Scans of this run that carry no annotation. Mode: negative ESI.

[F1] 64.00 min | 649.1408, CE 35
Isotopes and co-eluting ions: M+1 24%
(604.6440,4)
(605.2511,100)
(631.1120,4)

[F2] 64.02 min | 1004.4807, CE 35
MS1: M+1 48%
(289.9984,3)
(306.0529,19)
(307.1190,3)
(308.1685,100)
(942.5012,13)
(985.5939,11)
(986.4436,25)

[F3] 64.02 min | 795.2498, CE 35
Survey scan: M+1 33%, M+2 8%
(587.3271,4)
(731.0349,9)
(749.6149,4)
(751.2141,100)

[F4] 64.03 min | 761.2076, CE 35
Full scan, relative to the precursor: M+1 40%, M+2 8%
(427.1686,23)
(428.2482,29)
(571.1196,25)
(572.1899,35)
(573.2676,18)
(574.3008,30)
(615.1326,30)
(616.1486,100)
(618.2057,19)
(717.6434,19)

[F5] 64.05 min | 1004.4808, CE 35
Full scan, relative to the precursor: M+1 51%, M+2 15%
(290.1276,6)
(306.1208,24)
(308.0795,100)
(941.8876,7)
(942.6644,10)
(985.6536,7)
(986.3872,23)

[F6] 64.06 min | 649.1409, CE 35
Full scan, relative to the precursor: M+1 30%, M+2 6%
(605.1609,100)

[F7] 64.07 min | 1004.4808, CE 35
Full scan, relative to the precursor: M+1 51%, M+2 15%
(308.1283,100)
(309.0796,44)
(374.8608,5)
(527.3810,5)
(605.2008,4)
(842.9509,5)
(917.3015,14)
(943.3167,37)
(986.0637,22)
(987.2495,35)

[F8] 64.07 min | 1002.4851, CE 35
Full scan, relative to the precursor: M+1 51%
(288.0222,6)
(306.0311,100)
(588.0947,4)
(940.4565,8)
(984.1669,28)

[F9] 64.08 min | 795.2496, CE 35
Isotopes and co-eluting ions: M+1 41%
(587.2725,3)
(731.0084,5)
(751.2834,100)

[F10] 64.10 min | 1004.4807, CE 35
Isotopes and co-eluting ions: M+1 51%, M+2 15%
(306.1685,6)
(307.3842,15)
(308.0820,100)
(924.3760,4)
(942.5582,19)
(986.3606,22)

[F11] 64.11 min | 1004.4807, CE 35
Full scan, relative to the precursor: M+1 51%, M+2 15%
(306.1657,4)
(308.0370,100)
(308.9567,17)
(917.1779,7)
(942.6014,4)
(943.6675,13)
(961.2729,7)
(985.8676,6)
(986.6853,4)
(987.4204,12)

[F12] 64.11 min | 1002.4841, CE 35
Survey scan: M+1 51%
(306.0495,100)
(681.0473,5)
(940.4293,10)
(983.6995,6)
(984.4016,22)

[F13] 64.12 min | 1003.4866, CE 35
(306.1487,100)
(307.2242,15)
(604.1100,7)
(839.7255,4)
(874.2948,5)
(923.6158,13)
(941.6166,4)
(952.5260,4)
(959.1637,7)
(985.2051,29)

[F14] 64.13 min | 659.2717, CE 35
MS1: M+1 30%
(244.0939,5)
(261.2193,9)
(451.2606,21)
(539.2405,4)
(583.2228,100)
(615.0342,7)
(627.2538,63)
(641.2104,6)

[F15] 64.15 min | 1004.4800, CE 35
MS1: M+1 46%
(306.1255,7)
(306.9246,5)
(308.1138,100)
(309.1861,30)
(605.2113,3)
(917.4321,7)
(943.5588,12)
(961.2454,5)
(986.5488,16)
(987.3386,14)

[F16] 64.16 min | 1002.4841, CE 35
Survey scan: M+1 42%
(287.9946,6)
(306.0496,100)
(922.6160,6)
(940.4838,7)
(966.3657,6)
(984.3646,22)

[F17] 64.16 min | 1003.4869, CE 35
(305.9667,100)
(307.1593,65)
(717.8723,5)
(847.1907,6)
(925.5956,9)
(941.6843,18)
(959.6719,4)
(973.6598,5)
(980.8301,19)
(985.0706,35)

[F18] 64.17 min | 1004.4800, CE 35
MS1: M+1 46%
(308.1173,100)
(309.1995,69)
(310.1728,35)
(697.5923,15)
(736.2277,12)
(918.4288,14)
(944.1206,23)
(986.1368,10)
(987.0895,32)
(988.1010,28)

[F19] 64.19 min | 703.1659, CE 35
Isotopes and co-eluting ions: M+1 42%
(451.2461,6)
(615.2420,3)
(617.1992,7)
(659.0327,100)

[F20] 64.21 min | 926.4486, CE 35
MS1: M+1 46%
(327.2119,45)
(545.3180,23)
(563.2943,13)
(795.2726,14)
(821.5229,60)
(838.7587,21)
(839.4321,100)
(882.5380,23)
(907.6419,16)
(908.3591,87)

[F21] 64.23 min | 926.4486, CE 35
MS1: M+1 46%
(327.2452,37)
(328.3546,13)
(546.4061,13)
(821.4089,11)
(822.4141,58)
(839.5683,28)
(840.4346,100)
(883.5192,24)
(908.4818,16)
(909.4069,86)

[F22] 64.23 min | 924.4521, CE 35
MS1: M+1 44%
(308.2658,8)
(325.2994,39)
(543.2571,18)
(561.3120,12)
(793.4528,11)
(819.3571,56)
(837.3691,100)
(863.4117,7)
(880.4123,24)
(906.3106,69)

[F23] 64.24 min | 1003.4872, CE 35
(306.1624,100)
(307.2128,41)
(694.6534,4)
(746.6653,16)
(838.8407,8)
(907.1195,8)
(918.8883,5)
(941.5695,10)
(959.3406,17)
(985.2964,45)

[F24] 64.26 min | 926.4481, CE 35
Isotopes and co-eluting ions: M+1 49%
(327.2017,38)
(545.3331,17)
(795.5975,9)
(820.7680,13)
(821.4502,54)
(838.4116,12)
(839.3994,100)
(882.4350,20)
(907.5966,16)
(908.4133,69)

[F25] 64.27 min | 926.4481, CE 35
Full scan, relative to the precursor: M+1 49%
(327.2971,39)
(328.3491,19)
(546.2866,17)
(821.4064,19)
(822.4100,78)
(839.6295,43)
(840.4485,100)
(883.5490,27)
(908.6152,26)
(909.3928,87)

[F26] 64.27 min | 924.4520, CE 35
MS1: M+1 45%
(308.2739,9)
(325.2443,46)
(543.3206,19)
(561.3029,12)
(587.4192,8)
(793.4146,8)
(819.3784,71)
(837.3838,100)
(880.4405,21)
(906.3422,83)

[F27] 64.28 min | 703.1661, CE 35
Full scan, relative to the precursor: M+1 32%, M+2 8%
(451.1218,7)
(617.2350,8)
(659.1490,100)

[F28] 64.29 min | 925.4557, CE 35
(325.1927,43)
(326.2270,15)
(543.3179,17)
(819.4960,21)
(820.5272,65)
(837.3469,35)
(838.4257,100)
(881.4584,22)
(906.3463,27)
(907.3400,86)

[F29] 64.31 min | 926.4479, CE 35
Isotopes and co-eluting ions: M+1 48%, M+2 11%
(327.2043,42)
(545.3110,20)
(563.2806,15)
(820.7649,15)
(821.4328,58)
(838.6282,19)
(839.4228,100)
(882.4776,20)
(907.8395,26)
(908.4771,60)

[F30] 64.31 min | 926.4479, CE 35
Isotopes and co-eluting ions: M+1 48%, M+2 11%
(327.2205,50)
(328.2476,17)
(546.2700,16)
(821.4950,45)
(822.4302,65)
(839.4802,84)
(840.3889,100)
(883.3815,25)
(908.3792,57)
(909.3764,82)

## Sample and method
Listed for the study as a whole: Petroselinum crispum, blank sample
Acquired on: LTQ-FT (Thermo Fisher Scientific)
Sample: cultivar: Paramount; organism: Petroselinum crispum; treatment: greenhouse grown, 34S labeled; tissue: shoot
Title: LC-MS analysis of parsley
Accession: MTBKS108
